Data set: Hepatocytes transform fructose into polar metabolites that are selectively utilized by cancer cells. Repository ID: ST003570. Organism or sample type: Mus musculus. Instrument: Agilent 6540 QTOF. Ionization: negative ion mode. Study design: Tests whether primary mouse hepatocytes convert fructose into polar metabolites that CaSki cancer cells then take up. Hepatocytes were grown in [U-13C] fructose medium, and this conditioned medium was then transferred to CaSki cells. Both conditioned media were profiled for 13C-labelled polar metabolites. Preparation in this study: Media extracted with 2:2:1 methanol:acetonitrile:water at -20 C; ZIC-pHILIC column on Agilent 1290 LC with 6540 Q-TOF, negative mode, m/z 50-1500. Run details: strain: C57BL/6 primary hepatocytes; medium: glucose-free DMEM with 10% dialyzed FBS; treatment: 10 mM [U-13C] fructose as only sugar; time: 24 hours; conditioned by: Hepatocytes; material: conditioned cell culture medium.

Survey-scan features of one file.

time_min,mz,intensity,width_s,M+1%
11.63,490.967,1.4e3,17,-
11.63,322.983,5.8e2,20,-
11.64,290.993,9.8e2,49,-
11.64,536.942,6.9e2,18,-
11.64,142.924,6.8e2,13,-
11.64,257.947,6.6e2,11,-
11.64,314.885,6.1e2,15,-
11.66,283.270,1.2e3,23,-
11.66,203.943,1.0e3,19,-
11.66,178.947,6.4e2,7,-
11.66,240.997,6.1e2,26,-
11.68,900.802,1.1e3,17,-
11.68,486.940,8.7e2,21,-
11.69,314.941,1.1e3,9,-
11.69,436.941,8.0e2,14,-
11.69,981.999,6.0e2,8,-
11.69,212.918,5.8e2,10,-
11.71,514.945,9.4e2,9,-
11.71,264.958,9.2e2,19,-
11.71,330.916,7.0e2,9,-
11.73,180.991,8.5e2,25,-
11.73,1252.733,7.9e2,16,-
11.74,1076.765,7.1e2,28,-
11.74,258.880,6.7e2,17,-
11.76,230.918,1.4e3,28,-
11.76,256.884,9.8e2,36,-
11.78,414.837,2.1e3,14,-
11.78,198.929,1.6e3,15,-
11.78,280.989,1.2e3,123,-
11.78,358.911,1.2e3,26,-
11.78,590.802,9.2e2,11,-
11.78,1142.771,9.1e2,27,-
11.78,592.797,8.7e2,10,-
11.78,264.954,8.5e2,11,-
11.78,1318.737,8.0e2,16,-
11.78,614.931,6.2e2,10,-
11.79,550.840,2.1e3,31,-
11.79,214.943,2.0e3,19,-
11.79,255.236,1.8e3,71,24
11.79,470.872,1.8e3,9,-
